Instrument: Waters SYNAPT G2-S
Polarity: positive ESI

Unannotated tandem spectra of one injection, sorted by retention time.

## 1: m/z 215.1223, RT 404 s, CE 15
mass/charge | Relative
50.898 | 26
78.884 | 22
136.914 | 16
143.069 | 51
146.915 | 44
161.012 | 75
173.045 | 23
183.956 | 21
184.932 | 15
215.119 | 100

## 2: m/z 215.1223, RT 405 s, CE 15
mass/charge | Relative
85.434 | 16
95.041 | 17
111.985 | 13
134.651 | 12
138.602 | 9
152.293 | 7
199.759 | 100
203.452 | 17
215.123 | 63

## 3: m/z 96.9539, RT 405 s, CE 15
mass/charge | Relative
90.127 | 100

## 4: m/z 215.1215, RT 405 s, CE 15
mass/charge | Relative
73.020 | 19
97.889 | 29
120.093 | 15
125.131 | 15
139.991 | 13
160.927 | 14
202.122 | 43
204.069 | 13
211.127 | 17
215.122 | 100

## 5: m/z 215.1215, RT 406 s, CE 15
mass/charge | Relative
63.057 | 12
96.952 | 20
168.153 | 11
185.090 | 13
215.123 | 100

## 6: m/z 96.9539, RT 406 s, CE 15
mass/charge | Relative
66.470 | 100

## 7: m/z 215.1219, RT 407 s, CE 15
mass/charge | Relative
74.066 | 18
116.925 | 17
129.063 | 24
168.872 | 15
173.019 | 16
176.983 | 20
188.988 | 16
195.808 | 15
215.119 | 25
215.125 | 100

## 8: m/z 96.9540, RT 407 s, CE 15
mass/charge | Relative
73.336 | 100

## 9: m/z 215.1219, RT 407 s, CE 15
mass/charge | Relative
112.984 | 8
116.925 | 36
122.942 | 24
136.917 | 16
141.001 | 8
171.027 | 15
178.068 | 9
215.121 | 100

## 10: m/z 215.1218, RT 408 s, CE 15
mass/charge | Relative
80.057 | 41
80.961 | 18
116.926 | 16
118.914 | 14
125.899 | 22
150.991 | 22
160.082 | 15
178.879 | 31
187.166 | 24
215.124 | 100

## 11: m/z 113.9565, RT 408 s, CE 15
mass/charge | Relative
54.280 | 82
78.117 | 100
97.884 | 64
102.777 | 42

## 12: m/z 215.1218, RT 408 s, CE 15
mass/charge | Relative
85.033 | 44
130.918 | 31
172.077 | 38
173.114 | 100
203.867 | 71

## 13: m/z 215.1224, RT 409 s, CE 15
mass/charge | Relative
63.924 | 25
106.947 | 33
118.903 | 34
144.074 | 31
144.836 | 29
157.021 | 26
167.968 | 36
171.023 | 32
179.138 | 24
215.123 | 100

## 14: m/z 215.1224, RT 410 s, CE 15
mass/charge | Relative
82.973 | 90
117.049 | 100
118.913 | 90
118.923 | 59
132.095 | 90
134.947 | 93
162.083 | 86
174.096 | 61
201.040 | 76
215.122 | 66

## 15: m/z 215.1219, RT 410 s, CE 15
mass/charge | Relative
79.048 | 76
105.946 | 24
134.935 | 22
137.101 | 33
180.847 | 36
199.130 | 31
203.114 | 18
215.120 | 100

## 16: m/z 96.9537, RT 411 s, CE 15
mass/charge | Relative
73.180 | 100

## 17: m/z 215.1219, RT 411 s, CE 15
mass/charge | Relative
99.923 | 41
116.924 | 26
120.075 | 43
129.957 | 38
141.006 | 28
144.077 | 43
147.101 | 26
173.048 | 34
175.095 | 28
215.122 | 100

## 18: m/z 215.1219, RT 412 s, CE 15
mass/charge | Relative
109.103 | 30
112.981 | 30
113.053 | 26
126.051 | 27
127.046 | 60
135.050 | 24
136.912 | 21
143.068 | 42
157.019 | 74
215.123 | 100

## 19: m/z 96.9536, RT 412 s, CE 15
mass/charge | Relative
50.301 | 100

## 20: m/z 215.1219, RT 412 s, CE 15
mass/charge | Relative
82.973 | 24
96.932 | 23
118.058 | 24
125.051 | 41
126.923 | 66
130.960 | 47
154.898 | 28
163.018 | 56
199.098 | 27
215.124 | 100

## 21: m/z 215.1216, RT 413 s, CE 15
mass/charge | Relative
97.058 | 31
97.929 | 56
112.890 | 41
118.059 | 100
127.830 | 28
146.088 | 28
163.923 | 28
201.122 | 22

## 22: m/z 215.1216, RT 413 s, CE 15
mass/charge | Relative
111.037 | 74
113.040 | 98
135.919 | 54
136.923 | 28
155.064 | 98
173.070 | 48
198.099 | 31
199.088 | 33
201.042 | 74
202.117 | 100

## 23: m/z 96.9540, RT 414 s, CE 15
mass/charge | Relative
78.992 | 100

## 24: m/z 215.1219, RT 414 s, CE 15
mass/charge | Relative
105.062 | 14
136.916 | 19
150.835 | 12
173.834 | 11
205.842 | 27
215.119 | 100

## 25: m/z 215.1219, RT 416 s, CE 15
mass/charge | Relative
59.938 | 38
81.061 | 28
96.954 | 55
122.081 | 58
123.031 | 100
143.098 | 47
165.191 | 30

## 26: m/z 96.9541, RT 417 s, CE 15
mass/charge | Relative
96.106 | 100

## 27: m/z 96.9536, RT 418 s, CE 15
mass/charge | Relative
79.268 | 75
90.459 | 81
90.737 | 100

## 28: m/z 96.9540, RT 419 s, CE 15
mass/charge | Relative
59.225 | 41
73.239 | 50
82.787 | 100

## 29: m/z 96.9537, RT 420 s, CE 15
mass/charge | Relative
83.175 | 100

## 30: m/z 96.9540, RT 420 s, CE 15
mass/charge | Relative
51.914 | 11
94.853 | 100

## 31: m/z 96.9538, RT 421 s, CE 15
mass/charge | Relative
53.066 | 71
54.980 | 100

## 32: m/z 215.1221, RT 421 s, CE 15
mass/charge | Relative
77.030 | 29
122.945 | 38
128.900 | 37
133.920 | 65
142.954 | 100
182.069 | 29
215.123 | 76

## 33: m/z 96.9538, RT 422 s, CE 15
mass/charge | Relative
51.156 | 100
67.017 | 82

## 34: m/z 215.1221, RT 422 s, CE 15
mass/charge | Relative
60.075 | 100
91.047 | 59
114.944 | 97
124.912 | 22
131.925 | 62
136.926 | 22
137.063 | 22
156.072 | 37
203.124 | 66

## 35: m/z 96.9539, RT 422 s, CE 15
mass/charge | Relative
58.933 | 98
61.101 | 33
67.514 | 100
71.559 | 76
90.980 | 67

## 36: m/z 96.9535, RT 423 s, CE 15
mass/charge | Relative
79.030 | 100

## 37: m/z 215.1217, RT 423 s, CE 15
mass/charge | Relative
133.022 | 54
143.883 | 77
154.936 | 69
161.090 | 83
166.185 | 43
190.826 | 69
200.115 | 100
201.043 | 77
203.139 | 86

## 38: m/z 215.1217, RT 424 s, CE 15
mass/charge | Relative
96.081 | 38
110.053 | 100
124.967 | 71
134.931 | 40
136.916 | 38
139.024 | 64
147.992 | 80
157.021 | 33

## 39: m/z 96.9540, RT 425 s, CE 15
mass/charge | Relative
50.949 | 22
56.583 | 41
56.905 | 100
73.792 | 53

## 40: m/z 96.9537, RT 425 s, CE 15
mass/charge | Relative
91.514 | 100

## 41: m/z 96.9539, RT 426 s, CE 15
mass/charge | Relative
66.735 | 100

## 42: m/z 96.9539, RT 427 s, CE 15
mass/charge | Relative
79.779 | 71
84.437 | 16
88.705 | 8
92.156 | 100

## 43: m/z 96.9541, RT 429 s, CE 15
mass/charge | Relative
72.264 | 100

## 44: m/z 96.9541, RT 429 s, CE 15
mass/charge | Relative
93.876 | 100

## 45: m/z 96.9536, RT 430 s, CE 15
mass/charge | Relative
75.664 | 100

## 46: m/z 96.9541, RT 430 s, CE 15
mass/charge | Relative
66.027 | 100

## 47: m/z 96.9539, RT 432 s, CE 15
mass/charge | Relative
70.888 | 100

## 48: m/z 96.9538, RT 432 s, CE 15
mass/charge | Relative
71.687 | 100
84.466 | 44

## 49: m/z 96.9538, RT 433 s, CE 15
mass/charge | Relative
67.684 | 100
93.681 | 25

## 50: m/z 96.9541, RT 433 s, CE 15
mass/charge | Relative
68.218 | 100

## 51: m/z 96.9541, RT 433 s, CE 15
mass/charge | Relative
79.342 | 100

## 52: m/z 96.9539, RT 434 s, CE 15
mass/charge | Relative
53.005 | 100
54.247 | 30
55.631 | 32
59.131 | 28
79.402 | 51

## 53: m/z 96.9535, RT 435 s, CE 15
mass/charge | Relative
90.246 | 78
94.649 | 100

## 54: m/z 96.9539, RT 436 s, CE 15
mass/charge | Relative
77.238 | 100

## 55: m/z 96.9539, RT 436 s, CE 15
mass/charge | Relative
81.566 | 100
81.602 | 4

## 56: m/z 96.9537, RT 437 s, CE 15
mass/charge | Relative
52.769 | 100
80.503 | 9

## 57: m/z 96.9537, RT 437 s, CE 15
mass/charge | Relative
80.421 | 100
86.633 | 39

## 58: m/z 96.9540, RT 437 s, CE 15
mass/charge | Relative
53.650 | 70
60.169 | 70
95.437 | 100

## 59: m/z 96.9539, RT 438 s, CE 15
mass/charge | Relative
87.593 | 100

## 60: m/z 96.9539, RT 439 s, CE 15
mass/charge | Relative
52.923 | 100
74.846 | 7

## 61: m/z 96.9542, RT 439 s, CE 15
mass/charge | Relative
71.591 | 100
74.736 | 60

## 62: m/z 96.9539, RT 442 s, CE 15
mass/charge | Relative
69.156 | 100

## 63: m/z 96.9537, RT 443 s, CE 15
mass/charge | Relative
71.444 | 100

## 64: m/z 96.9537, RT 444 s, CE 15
mass/charge | Relative
69.864 | 100

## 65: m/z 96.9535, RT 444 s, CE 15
mass/charge | Relative
58.464 | 69
86.788 | 100

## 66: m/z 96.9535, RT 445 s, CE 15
mass/charge | Relative
80.967 | 100

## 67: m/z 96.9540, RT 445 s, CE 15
mass/charge | Relative
56.222 | 42
56.878 | 100

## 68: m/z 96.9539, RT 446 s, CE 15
mass/charge | Relative
62.277 | 49
79.109 | 100

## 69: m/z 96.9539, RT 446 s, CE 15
mass/charge | Relative
54.695 | 100
63.288 | 87
82.833 | 51
83.141 | 57

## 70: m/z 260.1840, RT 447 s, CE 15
mass/charge | Relative
85.021 | 100
86.024 | 5
125.912 | 5
144.096 | 14
201.105 | 5
201.111 | 6
260.184 | 55

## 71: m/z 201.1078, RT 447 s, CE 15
mass/charge | Relative
98.954 | 29
106.953 | 100
121.071 | 33
122.991 | 17
146.943 | 27
161.975 | 16
171.142 | 19
175.106 | 31

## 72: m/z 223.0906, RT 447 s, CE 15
mass/charge | Relative
96.931 | 100
113.967 | 8
150.995 | 15
156.164 | 12
192.071 | 33

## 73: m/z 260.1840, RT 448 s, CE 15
mass/charge | Relative
84.073 | 4
85.021 | 100
86.024 | 4
144.096 | 17
201.108 | 10
260.184 | 46

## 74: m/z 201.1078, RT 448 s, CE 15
mass/charge | Relative
85.021 | 100
86.024 | 6
99.923 | 11
111.036 | 12
124.890 | 6
144.862 | 8
163.984 | 8

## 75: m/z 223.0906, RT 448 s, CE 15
mass/charge | Relative
117.179 | 71
140.971 | 100
188.664 | 61

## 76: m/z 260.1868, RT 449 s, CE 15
mass/charge | Relative
84.074 | 5
85.021 | 100
86.024 | 4
144.096 | 18
201.108 | 10
260.184 | 55

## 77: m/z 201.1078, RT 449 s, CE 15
mass/charge | Relative
85.022 | 100
90.045 | 15
114.975 | 25
116.041 | 51
128.056 | 19
137.070 | 9
143.074 | 16
178.967 | 12

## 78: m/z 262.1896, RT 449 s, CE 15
mass/charge | Relative
84.074 | 9
85.021 | 100
86.024 | 55
87.026 | 10
129.073 | 5
144.096 | 11
145.099 | 13
202.111 | 9
262.187 | 19

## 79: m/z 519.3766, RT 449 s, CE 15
mass/charge | Relative
85.021 | 17
201.108 | 11
260.184 | 100
261.187 | 13

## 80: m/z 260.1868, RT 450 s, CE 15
mass/charge | Relative
84.074 | 4
85.021 | 100
86.025 | 4
144.096 | 17
201.108 | 10
260.184 | 54

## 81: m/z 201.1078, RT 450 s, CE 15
mass/charge | Relative
85.021 | 100
86.024 | 5
130.897 | 13
152.997 | 4
161.051 | 10
183.135 | 19

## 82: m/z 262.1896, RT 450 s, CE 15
mass/charge | Relative
84.074 | 6
85.021 | 100
86.025 | 61
87.026 | 17
88.029 | 4
144.097 | 15
145.101 | 14
202.111 | 10
262.189 | 13

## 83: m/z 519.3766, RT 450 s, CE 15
mass/charge | Relative
85.021 | 16
144.096 | 4
201.109 | 13
260.184 | 100
261.188 | 15

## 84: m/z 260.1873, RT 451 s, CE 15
mass/charge | Relative
84.074 | 3
85.021 | 100
86.025 | 4
144.096 | 15
201.108 | 10
260.184 | 52

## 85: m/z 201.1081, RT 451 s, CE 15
mass/charge | Relative
79.047 | 6
85.022 | 100
101.941 | 8
129.896 | 13
159.062 | 7
164.997 | 11

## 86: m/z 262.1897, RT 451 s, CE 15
mass/charge | Relative
85.021 | 100
86.025 | 52
87.025 | 15
100.076 | 4
117.085 | 5
144.096 | 11
145.099 | 14
202.115 | 8
203.115 | 4
262.191 | 15

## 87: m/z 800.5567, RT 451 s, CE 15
mass/charge | Relative
223.091 | 100
224.094 | 10
274.198 | 3
282.167 | 67
283.172 | 8
541.351 | 4
541.361 | 14
542.365 | 4
800.559 | 4

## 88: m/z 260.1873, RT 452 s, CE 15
mass/charge | Relative
84.073 | 4
85.021 | 100
86.025 | 4
144.096 | 17
201.108 | 10
260.184 | 53

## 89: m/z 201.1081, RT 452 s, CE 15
mass/charge | Relative
85.021 | 100
86.023 | 37
123.109 | 22
140.083 | 30
171.109 | 61

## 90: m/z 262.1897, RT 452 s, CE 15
mass/charge | Relative
84.073 | 4
85.021 | 100
86.024 | 40
87.026 | 8
144.098 | 6
202.109 | 11
262.192 | 17

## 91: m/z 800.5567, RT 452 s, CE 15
mass/charge | Relative
223.091 | 100
224.096 | 13
282.167 | 75
283.170 | 7
541.357 | 22
542.366 | 3
800.549 | 5

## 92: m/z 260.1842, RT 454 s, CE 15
mass/charge | Relative
84.074 | 4
85.021 | 100
86.025 | 9
144.096 | 13
201.106 | 4
201.111 | 7
260.185 | 46

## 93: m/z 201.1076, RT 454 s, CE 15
mass/charge | Relative
96.990 | 28
97.094 | 43
98.085 | 32
106.044 | 38
142.093 | 28
144.908 | 100
173.017 | 60

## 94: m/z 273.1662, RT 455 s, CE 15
mass/charge | Relative
77.029 | 6
91.049 | 3
116.924 | 3
116.991 | 6
117.934 | 3
191.939 | 4
214.140 | 3
216.175 | 6
267.930 | 46
273.167 | 100

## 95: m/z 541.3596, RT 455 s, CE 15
mass/charge | Relative
171.068 | 40
223.091 | 84
224.093 | 38
282.170 | 62
472.685 | 62
498.929 | 34
500.077 | 41
501.784 | 36
523.433 | 100
533.764 | 50

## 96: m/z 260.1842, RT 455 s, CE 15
mass/charge | Relative
84.073 | 7
85.021 | 100
86.024 | 12
144.095 | 26
202.111 | 5
260.184 | 38

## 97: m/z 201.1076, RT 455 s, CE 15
mass/charge | Relative
76.998 | 47
84.950 | 51
130.897 | 49
143.100 | 100
171.062 | 36
175.056 | 93

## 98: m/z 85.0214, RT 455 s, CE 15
mass/charge | Relative
52.113 | 100
77.748 | 62

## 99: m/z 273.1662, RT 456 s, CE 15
mass/charge | Relative
132.898 | 2
133.018 | 2
147.917 | 4
148.902 | 2
149.905 | 3
165.065 | 3
173.042 | 5
180.079 | 3
192.932 | 6
273.167 | 100

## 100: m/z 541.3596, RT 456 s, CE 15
mass/charge | Relative
106.999 | 20
107.003 | 21
223.084 | 34
223.092 | 100
225.851 | 9
282.159 | 14
282.173 | 19
361.748 | 14
429.745 | 12
476.823 | 10
